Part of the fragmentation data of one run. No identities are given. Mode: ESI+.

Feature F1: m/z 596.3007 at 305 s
++ 10 to 30%: 413.2740, 411.2722, 277.2101, 381.2458, 260.0507, 450.8054, 491.2990, 133.0996, 412.2834, 537.2961, 231.2155, 249.2168, 251.1748, 493.2727, 393.8689, 129.1027 | +++ over 30%: 305.2107, 594.3607, 379.2482, 380.2520, 104.1063, 132.1020

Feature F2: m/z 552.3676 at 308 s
++ 10 to 30%: 184.0759, 536.3405, 139.1130, 187.0313, 295.2080, 493.1408, 159.1124, 400.8157, 368.1564, 125.0891, 534.2335, 419.1945, 203.1165, 385.0640, 505.2128, 301.1463, 451.1864, 296.2039 | +++ over 30%: 534.3413, 104.1070, 132.1001, 535.3390

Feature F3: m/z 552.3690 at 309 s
++ 10 to 30%: 535.3419, 184.0741, 132.1008, 123.0816, 550.3615, 320.8757, 125.1314, 443.2364, 313.2145, 426.3392, 171.1119, 186.1369, 404.1817, 237.0841, 252.1373, 451.4782, 532.3815, 332.6971, 533.8381, 105.1078 | +++ over 30%: 534.3425, 104.1052

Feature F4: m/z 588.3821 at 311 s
+ up to 10%: 163.1442, 294.1045, 485.8097, 95.0853, 365.1953, 570.3591, 295.1601, 125.0957, 553.3534 | ++ 10 to 30%: 405.2969, 485.2616, 418.1031, 185.0622, 258.1078, 385.1616, 143.0821, 476.5504, 129.0961, 200.0900, 303.0730, 476.8329 | +++ over 30%: 184.0731

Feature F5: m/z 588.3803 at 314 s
++ 10 to 30%: 213.1651, 302.8861, 404.3378, 301.1084, 104.1063, 499.7792, 175.1103, 297.1124, 485.2823, 561.0533, 501.1327, 450.8949, 494.8617, 406.2997, 349.2404, 525.2394, 532.3678, 175.1419, 183.0544 | +++ over 30%: 184.0744, 405.3017, 588.3770

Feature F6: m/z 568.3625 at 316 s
++ 10 to 30%: 458.9029, 104.1053, 266.9712, 514.3236, 481.2787, 337.1138, 406.9297, 237.1139, 274.0907, 337.1942, 309.1306, 361.2003, 307.1183, 396.9906, 535.3502, 319.2190, 379.2813, 549.3141, 565.2593, 291.1485 | +++ over 30%: 442.2420, 443.2478

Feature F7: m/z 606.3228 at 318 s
++ 10 to 30%: 424.2593, 403.2878, 215.1422, 149.0942, 157.1026, 422.3014, 311.2455, 250.1789, 421.2979, 249.1098, 119.0881, 329.2315, 148.0618 | +++ over 30%: 281.1731, 547.2389, 241.1464, 267.1614, 121.0982, 184.0732, 266.1722, 423.2540, 213.1385

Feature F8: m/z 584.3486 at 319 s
++ 10 to 30%: 104.1098, 233.1198, 442.0129, 379.3246, 187.1616, 340.0880, 294.1314, 436.7816, 238.1236, 439.1973, 538.1544, 195.1379, 275.1201, 281.1007, 238.0745, 465.2136, 508.3705, 566.3065, 159.1172, 185.0845, 391.8295 | +++ over 30%: 184.0737

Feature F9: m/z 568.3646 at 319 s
++ 10 to 30%: 104.1124, 444.2459, 383.2651, 250.1255, 362.2267, 132.1003, 278.1820, 463.8581, 234.1328, 235.1357, 305.0680, 309.1416, 386.8971, 386.9872, 138.0234, 361.2198, 325.1350, 281.1775, 123.0406, 223.0931 | +++ over 30%: 442.2433, 443.2429

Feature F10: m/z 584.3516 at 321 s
+ up to 10%: 566.3295, 549.2828, 541.6971, 310.0487, 265.0406, 353.2607, 309.1698, 521.3062, 370.0640, 150.1226, 467.2637, 172.1050, 419.1860, 149.0954, 461.2775, 356.1581, 166.0600, 409.1820, 437.2146 | ++ 10 to 30%: 185.0744, 104.1059 | +++ over 30%: 184.0736

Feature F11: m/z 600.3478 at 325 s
+ up to 10%: 186.0828, 474.2254, 112.9981, 242.0839, 542.3005, 199.1849, 227.0228, 125.0000, 316.0602, 231.0618, 331.2688, 378.8994, 435.2577, 121.1015, 132.1167, 439.0401, 382.1800, 298.1736, 371.0839 | ++ 10 to 30%: 104.1064, 185.0756 | +++ over 30%: 184.0729

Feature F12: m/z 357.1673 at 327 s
++ 10 to 30%: 315.1600, 131.0001, 275.0547, 219.0207, 161.0183, 303.0386, 181.0834, 279.0419, 264.0472, 158.9971, 176.0360, 195.1106, 267.1284, 121.1067, 155.0221, 213.0500 | +++ over 30%: 156.0353, 276.1284, 228.0590, 293.0543, 311.0662, 147.0289

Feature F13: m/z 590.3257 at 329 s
+ up to 10%: 407.3034, 185.0741, 307.2243, 588.3734, 104.1023, 147.1169, 260.0539, 408.3112 | ++ 10 to 30%: 331.2607, 332.2597, 387.2943, 418.2950, 289.2160, 179.1446, 349.2722, 388.2990, 173.0189, 293.1364 | +++ over 30%: 184.0744, 405.2999, 468.2594, 406.3047

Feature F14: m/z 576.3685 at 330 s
++ 10 to 30%: 342.1356, 334.8347, 201.1385, 424.0570, 123.0407, 223.1676, 321.1785, 368.1790, 529.1714, 361.1974, 161.0966, 231.1127, 286.0340, 234.1421, 335.1771, 325.2107, 401.2299, 165.0843, 403.8853 | +++ over 30%: 104.1057, 184.0732, 132.1021

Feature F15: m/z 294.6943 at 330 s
++ 10 to 30%: 124.9990, 149.0954, 137.0991, 135.0793, 180.1443, 137.0385, 199.1142, 293.1324, 195.1020, 203.1518, 145.1031, 237.1115, 210.1104, 119.0795, 177.1266, 179.1068, 213.9327, 288.8785, 123.0804, 123.9364 | +++ over 30%: 184.0735, 179.1402

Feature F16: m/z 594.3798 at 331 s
++ 10 to 30%: 428.2247, 293.1494, 388.2274, 302.1139, 133.1088, 388.2884, 176.0926, 260.1001, 372.1996, 109.0659, 406.3100, 576.3494, 184.1383, 323.1252, 441.2897 | +++ over 30%: 132.1010, 306.1540, 468.2558, 104.1097, 387.2269, 346.1812, 161.1017

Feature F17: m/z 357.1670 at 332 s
++ 10 to 30%: 158.9955, 311.0645, 131.0205, 278.1187, 119.0846, 161.0721, 173.0250, 142.0599, 163.1464, 177.0085, 240.2657, 242.1945, 188.0911, 274.9219, 97.0259, 260.9510, 213.1500 | +++ over 30%: 276.1308, 293.0520, 228.0578, 156.0374, 315.1588

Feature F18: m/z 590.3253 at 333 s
++ 10 to 30%: 503.2765, 588.3638, 295.2429, 173.0224, 485.2709, 468.2574, 104.1061, 332.2652, 314.2593, 183.1155, 303.2715, 169.1025, 307.2339, 153.0531, 203.1814, 107.0549, 174.0292 | +++ over 30%: 387.2862, 184.0714, 405.2988, 388.2938, 331.2615

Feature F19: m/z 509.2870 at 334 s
+++ over 30%: 277.1407, 357.8612, 350.9414, 219.0922, 275.1333, 383.1482, 493.2505, 260.0742, 448.2313, 322.1633, 307.1851, 438.8428, 323.1643, 169.0430, 190.0176, 298.1692, 309.1678, 315.8045, 327.0109, 424.8152, 273.9000, 197.0777

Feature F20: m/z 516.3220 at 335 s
+ up to 10%: 140.1477, 393.0403, 292.8634, 514.3605, 283.0631, 419.9688, 185.0724, 415.2917, 259.0902, 286.1149, 287.2067, 304.1479, 305.1617, 358.0274, 401.1623, 261.1316, 327.9189, 105.0669 | ++ 10 to 30%: 147.1190, 258.1087 | +++ over 30%: 184.0731, 104.1057

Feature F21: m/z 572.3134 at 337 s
++ 10 to 30%: 129.0731, 388.2857, 201.1635, 313.2544, 159.1162, 417.4063, 314.2613, 295.2457, 147.1174, 536.2301, 285.2677, 109.1072, 215.1783, 129.0527, 185.1276, 526.9293, 299.9447, 475.8628 | +++ over 30%: 387.2846, 169.1023, 388.2792, 211.1494

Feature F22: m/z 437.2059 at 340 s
+++ over 30%: 205.0864, 292.2060, 315.2177, 251.0832, 151.1107, 123.0383, 279.1254, 248.9214, 147.0271, 351.9673, 256.0969, 293.0503, 277.1705, 304.0954, 248.9717, 269.1156, 119.0816, 237.1112, 245.9474, 325.1206, 391.2859, 259.1699

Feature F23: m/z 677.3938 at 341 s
++ 10 to 30%: 149.0961, 461.2855, 399.2069, 177.1639, 354.2686, 432.5038, 279.2333, 165.1609, 369.2563, 498.3065, 151.1117, 233.2218 | +++ over 30%: 675.3498, 261.2208, 163.1449, 243.2118, 335.2578, 262.2224, 437.1904, 149.1338, 353.2686, 147.1140

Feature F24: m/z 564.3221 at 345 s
+ up to 10%: 184.0720, 104.1063, 131.0812, 341.1748, 164.9898, 145.0994, 240.1074, 201.1643, 507.2319, 87.0995, 223.0782, 219.2249, 246.0463, 319.1627 | ++ 10 to 30%: 506.2387, 360.2608, 382.2380, 135.1185 | +++ over 30%: 146.9808, 505.2321, 381.2415, 359.2566

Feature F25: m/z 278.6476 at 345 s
++ 10 to 30%: 181.0255, 192.9598, 198.9681, 193.9720, 208.0728, 163.1465, 139.0376, 158.0379, 159.0469, 263.1258, 152.0281, 220.1068, 142.0743, 148.0352 | +++ over 30%: 240.0999, 184.0731, 104.1055, 112.9882, 124.9978, 186.0768, 166.0659, 210.9708

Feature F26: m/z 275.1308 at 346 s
++ 10 to 30%: 107.0850, 147.0357, 105.0690, 133.1029, 173.0168, 177.0084, 117.0211, 152.9852, 98.9750, 149.0127, 203.0213, 92.0609, 99.9850, 142.0793, 95.0872, 132.9964, 109.0179, 170.9960 | +++ over 30%: 131.0015, 112.9875, 235.1306, 156.0342

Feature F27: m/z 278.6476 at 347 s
+++ over 30%: 156.0356, 184.0694, 162.9470, 125.0011, 149.0093, 166.0614, 240.1022, 112.9874, 103.0611, 115.0594, 199.1088, 149.0305, 159.0196, 188.9687, 130.9997, 134.9429, 194.9382, 221.0382, 109.1045, 118.0265, 168.0976, 231.1039

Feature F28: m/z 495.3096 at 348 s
++ 10 to 30%: 161.1328, 107.0867, 171.1157, 241.1998, 173.1349, 219.1397, 119.0848, 131.0820, 133.0983, 95.0832, 99.0419, 121.1035, 129.0513, 335.2501, 175.1442, 117.0693, 203.1107 | +++ over 30%: 184.0731, 333.2430, 97.0273, 127.0382, 105.0680

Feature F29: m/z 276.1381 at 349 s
++ 10 to 30%: 149.0128, 112.9898, 162.9431, 132.0042, 192.9615, 138.0256, 203.0194, 145.0693, 247.1034, 103.0184, 127.0405, 155.9149, 157.0751, 188.9764, 164.0195, 191.0226, 211.0602, 233.0278, 99.0496 | +++ over 30%: 131.0007, 156.0350, 147.0293

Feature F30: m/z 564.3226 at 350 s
+ up to 10%: 382.2535, 325.1832, 524.2605, 155.1083, 462.2304, 145.1004, 318.2209, 174.1236, 342.1792, 137.0616, 359.2516, 504.1519, 516.4973, 261.1471, 324.9338, 441.9791, 359.1685, 489.2801 | ++ 10 to 30%: 506.2333, 146.9796 | +++ over 30%: 505.2296, 104.1067

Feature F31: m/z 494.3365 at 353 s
++ 10 to 30%: 357.9295, 259.2088, 371.3172, 327.1842, 163.0756, 251.1172, 149.1317, 185.1390, 205.0811, 336.1837, 395.1897, 278.1691, 470.9494, 121.0619, 315.0733, 339.1678, 476.3262, 268.1146 | +++ over 30%: 184.0740, 104.1053, 147.1167, 433.2995

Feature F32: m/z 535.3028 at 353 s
++ 10 to 30%: 532.8775, 533.2704, 206.0770, 194.0777, 398.1468, 532.5651, 259.0775, 303.1216, 347.1644, 140.9854, 107.9610, 241.1463, 277.0948, 229.0903 | +++ over 30%: 104.1073, 132.1006, 178.1060, 351.8486, 518.3366, 302.1833, 392.0666, 303.8636

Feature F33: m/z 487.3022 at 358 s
+++ over 30%: 185.0498, 176.1206, 483.7946, 207.0784, 273.0681, 181.0808, 184.0711, 208.0963, 271.0853, 144.0791, 441.2571, 181.1236, 282.2823, 401.1788, 416.9731, 278.1396, 383.8547, 203.0543, 330.3420, 430.1821, 485.2709, 263.0716

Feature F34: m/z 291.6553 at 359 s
++ 10 to 30%: 124.9986, 154.9404, 167.0436, 184.0998, 149.0272, 181.0268, 152.0281, 224.1109, 163.9839, 243.9167, 158.0320, 229.0808, 135.0121, 185.1035, 181.0628, 153.0285 | +++ over 30%: 184.0739, 162.9459, 240.0985, 112.9924, 104.1063, 180.9542

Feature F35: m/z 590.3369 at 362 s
++ 10 to 30%: 135.1187, 418.2978, 289.2150, 406.3010, 349.2764, 260.0523, 386.2736, 107.0869, 98.9806, 537.1403, 348.1664 | +++ over 30%: 146.9815, 531.2484, 184.0731, 385.2717, 407.2557, 405.2993, 532.2576, 408.2657, 410.2500, 347.2626, 533.2537

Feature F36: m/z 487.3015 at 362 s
+++ over 30%: 178.1149, 101.0566, 378.2370, 167.0414, 219.1693, 242.9453, 179.1416, 195.1467, 185.0443, 273.8907, 377.2081, 381.8218, 107.0819, 228.9729, 201.1303, 227.1396, 372.8569, 345.0688, 306.9207, 331.1526, 99.0440, 184.0737

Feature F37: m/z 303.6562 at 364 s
++ 10 to 30%: 131.0860, 162.9452, 224.1055, 136.9306, 175.0946, 185.0732, 112.9887, 187.1170, 296.0534, 219.9420, 158.0307 | +++ over 30%: 104.1048, 212.2374, 240.0958, 184.0728, 192.9582, 208.0038, 180.9603, 131.0036, 228.9850, 181.0266, 198.9686

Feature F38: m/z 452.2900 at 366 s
+ up to 10%: 198.9962 | ++ 10 to 30%: 121.0990, 280.2646, 135.1185, 129.0552, 278.0626, 272.8537, 366.2223, 130.1019, 276.0584, 338.1237, 249.1319, 203.0197, 337.1692, 279.2386, 281.2661, 299.1805, 109.0983, 181.0428, 329.1486 | +++ over 30%: 311.2562, 312.2639

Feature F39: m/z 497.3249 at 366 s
++ 10 to 30%: 109.0263, 97.0259, 123.0769, 253.1595, 313.2774, 133.0972, 353.1184, 108.0539, 107.0426, 209.0414, 236.1426, 417.1224, 104.1061, 301.1631, 464.3298, 243.0627, 209.1162, 331.2643, 221.1148, 293.0572, 117.0661 | +++ over 30%: 184.0720

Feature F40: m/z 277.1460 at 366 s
++ 10 to 30%: 97.0279, 180.9518, 107.0055, 170.9580, 211.9884, 198.9849, 234.9451, 109.0201, 99.9846, 111.0451, 149.0923, 209.0996, 133.0949, 230.9281, 182.0592, 113.0549, 117.0166, 149.0103 | +++ over 30%: 156.0365, 121.1012, 131.0029, 135.1139

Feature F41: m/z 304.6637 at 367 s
++ 10 to 30%: 185.0761, 180.9563, 181.0284, 198.9687, 104.1046, 241.1023, 166.0594, 266.1076, 210.9662, 192.9547, 136.9288, 121.0991, 269.1086, 154.9451, 129.0720, 236.9904, 112.0142, 150.0325 | +++ over 30%: 184.0728, 124.9990, 240.0990, 112.9897

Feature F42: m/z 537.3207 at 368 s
+++ over 30%: 147.1263, 193.0780, 255.1172, 327.8756, 109.1179, 336.2273, 341.9296, 420.3033, 182.0781, 535.3215, 123.1202, 425.2588, 314.0884, 293.1461, 363.1367, 403.2457, 535.3746, 337.0745, 391.0699, 205.1181, 279.1125, 341.9995

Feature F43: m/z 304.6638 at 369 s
++ 10 to 30%: 193.0540, 136.9288, 166.0606, 112.9877, 291.1762, 241.1028, 125.0009, 177.1226, 178.0296, 167.0436, 210.9665, 162.9468, 198.9685, 233.0803, 175.1416, 212.2329, 95.0871, 118.9188, 221.0852 | +++ over 30%: 184.0723, 240.1011, 181.0258

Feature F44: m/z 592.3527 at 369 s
++ 10 to 30%: 534.2653, 387.2822, 410.2787, 388.2920, 505.2266, 434.3809, 251.0896, 276.8758, 350.8595, 456.1665, 523.0678, 93.0660, 418.2857, 273.0082, 396.1749, 159.1147, 358.1174, 389.2927, 207.1008 | +++ over 30%: 146.9804, 533.2599, 409.2690

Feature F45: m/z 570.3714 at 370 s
+ up to 10%: 363.2893, 509.2595, 155.0110, 104.1083, 411.9314, 510.2451, 511.2707 | ++ 10 to 30%: 185.0784, 146.9813 | +++ over 30%: 184.0729

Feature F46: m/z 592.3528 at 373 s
++ 10 to 30%: 369.2072, 486.2481, 309.0683, 281.1510, 208.0002, 423.3524, 535.2644, 237.1145, 277.1277, 365.2330, 370.2181, 415.2064, 577.1182, 483.7411, 368.1828, 446.2073, 519.3334, 531.1509, 164.0019 | +++ over 30%: 104.1067, 533.2645, 146.9850

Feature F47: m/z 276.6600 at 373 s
++ 10 to 30%: 112.9910, 153.0214, 211.9943, 231.1341, 158.0423, 99.9872, 130.9980, 150.0228, 130.0204, 172.9548, 184.0746, 216.1480, 93.0700, 203.1364, 254.9521, 119.0862, 97.9713, 207.0181, 213.9183 | +++ over 30%: 149.0216, 210.9639, 192.9557

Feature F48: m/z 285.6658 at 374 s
++ 10 to 30%: 136.9362, 173.9351, 268.1511, 153.0189, 163.1519, 240.0992, 178.0511, 262.9358 | +++ over 30%: 192.9582, 184.0746, 104.1065, 180.9584, 131.0027, 241.9351, 109.0951, 236.9904, 203.0286, 266.0494, 118.9190, 154.9402, 156.0620, 139.0309

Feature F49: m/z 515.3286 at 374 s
+ up to 10%: 485.7780, 460.2517, 293.2417, 381.7673, 370.1448, 486.2810, 105.1159, 115.0744, 426.0680, 327.2671, 486.7842, 417.1231, 453.2729, 478.3275, 500.3042, 407.2122, 161.0539, 513.3672, 156.0396 | ++ 10 to 30%: 513.2997 | +++ over 30%: 104.1062, 459.2471

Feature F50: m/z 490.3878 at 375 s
+ up to 10%: 403.3213, 178.1056, 252.1188, 176.9863, 378.1589, 455.5547, 281.1876, 419.2143, 447.1956, 199.0390, 276.9686, 117.0769, 442.2265, 445.1442 | ++ 10 to 30%: 195.0034, 132.1026, 478.3343, 124.9977, 313.2737, 319.1984 | +++ over 30%: 184.0728, 104.1059

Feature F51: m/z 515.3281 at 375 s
++ 10 to 30%: 363.1061, 460.2578, 475.9636, 401.2217, 472.1634, 197.0806, 204.0389, 185.1523, 235.1650, 459.3942, 513.2318, 128.9513, 198.0484, 209.0386, 421.2705, 124.0747, 184.0761 | +++ over 30%: 459.2486, 104.1058, 216.0625, 486.2874, 439.2809

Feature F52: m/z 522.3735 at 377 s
+ up to 10%: 504.3646, 179.1096, 186.0829, 239.0863, 514.7994, 211.1071, 365.1992, 228.9879, 389.2344, 237.1565, 366.2115, 193.1258, 460.2469, 106.0874, 162.1102, 255.0729, 125.0009, 144.0979 | ++ 10 to 30%: 236.1494, 522.3777, 185.0775 | +++ over 30%: 184.0732

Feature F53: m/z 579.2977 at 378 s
+ up to 10%: 146.9727, 579.2922, 212.9825, 481.3145, 249.0027, 449.2355, 419.2597, 267.0079, 461.2993, 355.2689, 230.9943, 395.2724, 242.2943, 218.9307, 115.0324, 407.1840, 343.0310, 383.2619, 519.2432 | ++ 10 to 30%: 354.2707, 341.0503 | +++ over 30%: 353.2647

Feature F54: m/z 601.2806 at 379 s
+++ over 30%: 133.1209, 104.1244, 267.2254, 580.3619, 350.7190, 467.2899, 233.0163, 445.3820, 295.2650, 421.2871, 475.8130, 145.1288, 185.1694, 293.1552, 401.3636, 533.4308, 397.3237, 421.3852, 467.8457, 181.1585, 201.1917, 399.3445

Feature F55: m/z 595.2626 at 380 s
+++ over 30%: 535.3282, 375.1005, 482.4438, 467.1780, 483.4499, 316.1421, 184.1106, 394.3368, 205.1578, 217.2005, 223.2169, 434.3576, 477.8166, 361.3129, 341.2969, 407.4234, 593.4289, 430.2359, 588.3536, 123.0658, 241.0600, 433.2838

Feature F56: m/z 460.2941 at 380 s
+ up to 10%: 337.3352, 146.0260, 365.0339, 400.3108, 433.2785, 419.3230, 338.3394, 229.0198, 136.9596, 455.3019, 266.3336, 234.9504, 285.3423, 420.3027, 172.9828 | ++ 10 to 30%: 418.3214, 195.0407, 399.3027, 120.9885, 211.0085 | +++ over 30%: 417.3165, 177.0269

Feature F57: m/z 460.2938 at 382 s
+ up to 10%: 451.2106, 419.2432, 434.2111, 266.2848, 216.9034, 246.9944, 248.0966, 210.9739, 177.9992, 177.0697, 368.2415, 136.9314, 263.2319, 115.0444 | ++ 10 to 30%: 418.2412, 120.9657, 337.2729, 145.9984, 195.0001, 399.2245 | +++ over 30%: 417.2368, 176.9917

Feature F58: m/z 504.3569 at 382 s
+ up to 10%: 146.9795, 290.1111, 210.9694, 106.1242, 446.1794, 229.0691, 280.0143, 283.0396, 214.9148, 259.0901, 204.0414, 237.0564, 218.9792, 389.2376, 402.8022, 448.2768, 401.2460, 207.1382, 121.0969 | ++ 10 to 30%: 446.2725 | +++ over 30%: 445.2685, 104.1059

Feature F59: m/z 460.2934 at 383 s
+ up to 10%: 399.2297, 255.0693, 184.0706, 260.0678, 308.9631, 321.2317, 403.8569, 282.0324, 136.9289, 195.0025, 199.1000, 234.9038, 209.0672, 109.1012, 205.0551, 95.0871, 317.0152 | ++ 10 to 30%: 120.9641, 418.2374, 337.2713 | +++ over 30%: 417.2344, 176.9922

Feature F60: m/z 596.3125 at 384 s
+ up to 10%: 411.2856, 206.0509, 226.0157, 412.2922, 350.1403, 179.1785, 413.2923, 511.2076, 596.3127, 507.2065, 594.3531, 347.2193 | ++ 10 to 30%: 535.2721, 536.2814, 184.0737, 390.3078, 209.0065, 391.3035, 120.9658 | +++ over 30%: 207.9978, 389.3044, 146.9818

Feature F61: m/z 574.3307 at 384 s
+ up to 10%: 185.0762, 125.0000, 109.1016, 147.1177, 186.0795, 131.0852 | ++ 10 to 30%: 390.3065 | +++ over 30%: 184.0732, 389.3028

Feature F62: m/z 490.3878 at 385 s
++ 10 to 30%: 332.9277, 389.2175, 325.0485, 366.8658, 433.2279, 433.2776, 133.1039, 276.9019, 164.9919, 107.0815, 295.1969, 473.3872, 383.0231, 109.0636, 135.0003, 137.0965, 252.1401, 236.1405, 240.1052, 249.1599 | +++ over 30%: 104.1058, 132.1003

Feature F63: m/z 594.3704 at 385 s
++ 10 to 30%: 411.2881, 264.9623, 398.8924, 533.2664, 375.0339, 462.2002, 197.1445, 105.1095, 251.1366, 328.1776, 536.2827, 439.1467, 148.9833, 505.2065, 181.0828, 226.0065, 279.1218 | +++ over 30%: 207.9948, 389.3094, 146.9818, 535.2782, 120.9653

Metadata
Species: Acropora yongei
Acquired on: maXis
Extract: 70% methanol
Material: coral tissue extract
Method: C18 UPLC, positive ESI, maXis Q-TOF
Study: Coral response to environmental and endogenous stimuli
MassIVE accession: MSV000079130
